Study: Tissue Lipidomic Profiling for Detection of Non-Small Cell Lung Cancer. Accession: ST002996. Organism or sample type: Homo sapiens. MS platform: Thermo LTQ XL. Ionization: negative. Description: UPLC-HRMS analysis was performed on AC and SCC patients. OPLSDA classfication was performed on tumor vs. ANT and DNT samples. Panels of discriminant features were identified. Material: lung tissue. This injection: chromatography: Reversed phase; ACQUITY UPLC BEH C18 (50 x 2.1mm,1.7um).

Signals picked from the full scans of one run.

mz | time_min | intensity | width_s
782.4956 | 5.11 | 4.4e6 | 10
909.5470 | 5.11 | 2.9e6 | 24
126.9688 | 5.11 | 1.0e6 | 28
115.0020 | 5.15 | 5.4e5 | 13
834.5203 | 5.19 | 1.2e7 | 22
719.4855 | 5.19 | 7.7e6 | 9
145.9980 | 5.21 | 7.4e5 | 9
860.5359 | 5.28 | 7.1e6 | 15
126.9688 | 5.28 | 6.4e5 | 28
763.5596 | 5.32 | 6.5e5 | 15
758.4963 | 5.38 | 1.5e6 | 19
112.9839 | 5.40 | 1.3e6 | 11
1173.7590 | 5.42 | 1.1e6 | 11
133.9980 | 5.42 | 7.1e5 | 27
788.5473 | 5.44 | 5.5e5 | 12
850.5589 | 5.48 | 7.6e6 | 14
738.5068 | 5.48 | 1.0e6 | 23
112.9839 | 5.50 | 1.4e6 | 6
1175.7707 | 5.54 | 5.9e5 | 24
112.9839 | 5.58 | 1.5e6 | 5
876.5745 | 5.58 | 1.2e6 | 14
118.0030 | 5.60 | 8.8e5 | 6
112.9839 | 5.65 | 1.7e6 | 8
622.4652 | 5.65 | 1.3e6 | 7
118.0030 | 5.65 | 1.0e6 | 7
145.9980 | 5.65 | 6.1e5 | 23
554.4775 | 5.69 | 1.8e6 | 10
871.5303 | 5.71 | 1.4e6 | 10
886.5510 | 5.71 | 6.1e5 | 13
815.5518 | 5.73 | 9.5e5 | 12
747.5654 | 5.75 | 8.5e7 | 14
750.5276 | 5.75 | 9.6e6 | 14
784.5116 | 5.75 | 1.3e6 | 15
843.5378 | 5.75 | 1.1e6 | 10
133.0126 | 5.75 | 9.9e5 | 5
687.5415 | 5.77 | 1.9e6 | 14
869.5531 | 5.81 | 1.7e6 | 10
773.5326 | 5.85 | 4.6e7 | 21
747.5167 | 5.85 | 1.1e7 | 17
746.5112 | 5.85 | 7.3e6 | 14
648.4808 | 5.85 | 3.2e6 | 13
570.4644 | 5.85 | 1.2e6 | 8
762.5063 | 5.87 | 7.4e6 | 12
580.4933 | 5.87 | 4.9e6 | 14
729.5063 | 5.89 | 9.5e5 | 10
826.5592 | 5.91 | 4.0e7 | 15
773.5762 | 5.91 | 8.0e5 | 15
145.9980 | 5.91 | 6.9e5 | 7
773.5886 | 5.91 | 5.9e5 | 14
788.5216 | 5.94 | 4.0e6 | 14
720.4959 | 5.94 | 3.3e6 | 14
852.5743 | 5.98 | 1.3e7 | 15
112.9838 | 5.98 | 1.7e6 | 16
145.9980 | 5.98 | 7.3e5 | 11
776.5435 | 6.00 | 1.7e7 | 22
909.5478 | 6.00 | 1.1e6 | 13
124.9976 | 6.02 | 1.4e6 | 31
834.5645 | 6.04 | 5.4e5 | 7
799.5476 | 6.06 | 7.1e5 | 31
659.5122 | 6.06 | 6.8e5 | 18
133.9980 | 6.10 | 7.3e5 | 42
834.5275 | 6.14 | 1.7e7 | 14
878.5899 | 6.14 | 1.0e6 | 18
802.5598 | 6.19 | 6.1e7 | 18
133.0126 | 6.21 | 2.1e6 | 32
742.5372 | 6.21 | 5.4e5 | 20
828.5744 | 6.29 | 2.1e7 | 27
809.5166 | 6.29 | 1.4e6 | 15
744.5620 | 6.29 | 9.2e5 | 15
699.4957 | 6.29 | 7.3e5 | 10
835.5319 | 6.34 | 1.3e7 | 30
749.5794 | 6.36 | 4.2e6 | 19
734.4972 | 6.38 | 5.4e5 | 19
738.5065 | 6.42 | 6.7e6 | 19
688.4906 | 6.42 | 5.6e5 | 26
118.0030 | 6.44 | 1.2e6 | 32
911.5631 | 6.44 | 9.8e5 | 24
885.5493 | 6.46 | 7.0e7 | 27
764.5203 | 6.49 | 8.4e6 | 18
145.9980 | 6.49 | 7.8e5 | 21
721.5012 | 6.51 | 2.7e6 | 19
568.4933 | 6.51 | 8.2e5 | 16
760.5120 | 6.56 | 5.8e6 | 32
810.5647 | 6.58 | 5.9e6 | 18
118.0030 | 6.58 | 1.2e6 | 11
133.9980 | 6.58 | 6.4e5 | 18
746.5118 | 6.60 | 1.6e7 | 18
761.5795 | 6.60 | 8.1e5 | 19
747.5163 | 6.64 | 1.6e7 | 22
837.5423 | 6.64 | 1.8e6 | 40
810.5276 | 6.66 | 1.3e7 | 27
772.5271 | 6.71 | 5.0e6 | 19
836.5805 | 6.71 | 1.4e6 | 21
797.5319 | 6.71 | 6.1e5 | 21
714.5067 | 6.73 | 6.1e6 | 20
112.9839 | 6.73 | 9.7e5 | 12
861.5482 | 6.75 | 1.2e7 | 38
118.0030 | 6.75 | 1.1e6 | 12
840.5729 | 6.75 | 7.3e5 | 11
231.9306 | 6.75 | 5.6e5 | 13
145.9980 | 6.79 | 7.7e5 | 31
740.5223 | 6.80 | 7.5e6 | 20
790.5634 | 6.80 | 9.4e5 | 24
112.9839 | 6.82 | 1.1e6 | 6
133.9980 | 6.88 | 7.3e5 | 31
812.5797 | 6.90 | 5.1e6 | 19
838.5949 | 6.95 | 5.8e6 | 18
788.5343 | 6.95 | 1.5e6 | 32
112.9839 | 6.95 | 1.2e6 | 11
786.5638 | 6.95 | 1.1e6 | 17
786.5279 | 7.05 | 1.1e7 | 32
191.0184 | 7.05 | 1.1e6 | 58
816.5744 | 7.08 | 1.1e6 | 18
133.0126 | 7.08 | 7.7e5 | 13
854.5899 | 7.10 | 3.0e6 | 21
878.5900 | 7.10 | 1.5e6 | 18
118.0030 | 7.18 | 1.1e6 | 15
133.0126 | 7.18 | 8.3e5 | 14
788.5795 | 7.27 | 1.2e6 | 21
722.5127 | 7.30 | 6.9e7 | 20
748.5276 | 7.32 | 3.5e7 | 20
888.5665 | 7.32 | 2.5e6 | 12
814.5942 | 7.32 | 9.6e5 | 16
582.5092 | 7.45 | 2.0e7 | 12
118.0030 | 7.45 | 1.1e6 | 27
145.9980 | 7.45 | 6.9e5 | 7
133.9980 | 7.47 | 7.5e5 | 19
126.9689 | 7.47 | 6.2e5 | 537
778.5598 | 7.53 | 6.6e7 | 18
650.4966 | 7.53 | 6.8e6 | 17
836.5424 | 7.53 | 3.8e6 | 18
572.4801 | 7.53 | 2.9e6 | 13
744.5175 | 7.53 | 2.1e6 | 21
599.4991 | 7.53 | 9.4e5 | 18
718.5373 | 7.53 | 6.3e5 | 20
812.5432 | 7.56 | 1.7e7 | 15
112.9838 | 7.56 | 2.0e6 | 27
124.9976 | 7.56 | 1.4e6 | 15
775.5960 | 7.60 | 4.1e6 | 22
770.5326 | 7.60 | 5.7e5 | 17
871.5691 | 7.62 | 6.3e5 | 16
774.5278 | 7.64 | 4.0e6 | 10
775.5466 | 7.64 | 3.6e6 | 25
751.5406 | 7.64 | 9.4e5 | 36
608.5248 | 7.68 | 6.8e5 | 21
757.5377 | 7.68 | 5.6e5 | 13
804.5753 | 7.70 | 4.8e7 | 24
698.5118 | 7.70 | 5.3e6 | 13
133.0126 | 7.70 | 2.0e6 | 22
880.6053 | 7.70 | 7.4e5 | 25
133.9979 | 7.70 | 6.7e5 | 8
761.5311 | 7.70 | 5.4e5 | 13
790.5376 | 7.71 | 4.4e6 | 13
124.9976 | 7.71 | 1.5e6 | 13
145.9980 | 7.71 | 7.3e5 | 17
854.5902 | 7.75 | 1.4e7 | 22
725.5306 | 7.75 | 1.7e6 | 21
112.9839 | 7.77 | 2.0e6 | 12
766.5379 | 7.77 | 1.6e6 | 17
701.5111 | 7.77 | 8.3e5 | 11
913.5794 | 7.79 | 1.2e6 | 15
801.6117 | 7.79 | 7.9e5 | 17
792.5507 | 7.83 | 1.1e6 | 24
145.9980 | 7.84 | 8.4e5 | 35
133.9980 | 7.84 | 6.3e5 | 8
118.0030 | 7.86 | 1.1e6 | 13
838.5589 | 7.97 | 7.8e6 | 19
857.6058 | 8.01 | 8.8e5 | 37
581.5251 | 8.01 | 6.5e5 | 24
649.5126 | 8.01 | 6.2e5 | 18
124.9976 | 8.05 | 1.5e6 | 17
121.0027 | 8.05 | 5.3e5 | 107
133.9980 | 8.06 | 7.1e5 | 33
830.5910 | 8.08 | 2.6e7 | 22
118.0030 | 8.08 | 1.1e6 | 10
112.9839 | 8.12 | 1.9e6 | 20
690.5067 | 8.18 | 5.9e5 | 23
736.5274 | 8.22 | 2.0e6 | 38
584.5251 | 8.22 | 8.4e5 | 22
118.0030 | 8.26 | 1.0e6 | 5
863.5640 | 8.27 | 1.0e7 | 27
716.5225 | 8.33 | 7.4e6 | 28
762.5275 | 8.35 | 7.9e5 | 16
766.5382 | 8.47 | 2.3e7 | 24
889.5796 | 8.47 | 6.1e5 | 25
792.5501 | 8.49 | 1.2e6 | 22
814.5589 | 8.51 | 2.6e6 | 46
789.5473 | 8.54 | 3.7e7 | 31
762.5639 | 8.58 | 2.6e6 | 22
788.5444 | 8.60 | 8.1e7 | 29
791.5525 | 8.60 | 2.1e6 | 28
815.5621 | 8.60 | 1.3e6 | 46
118.0030 | 8.60 | 1.2e6 | 17
145.9980 | 8.60 | 8.1e5 | 51
112.9839 | 8.64 | 8.9e5 | 9
774.5428 | 8.68 | 3.8e6 | 17
775.5474 | 8.70 | 3.5e6 | 27
856.6053 | 8.70 | 2.5e6 | 19
118.0030 | 8.74 | 1.2e6 | 5
750.5431 | 8.76 | 1.2e7 | 16
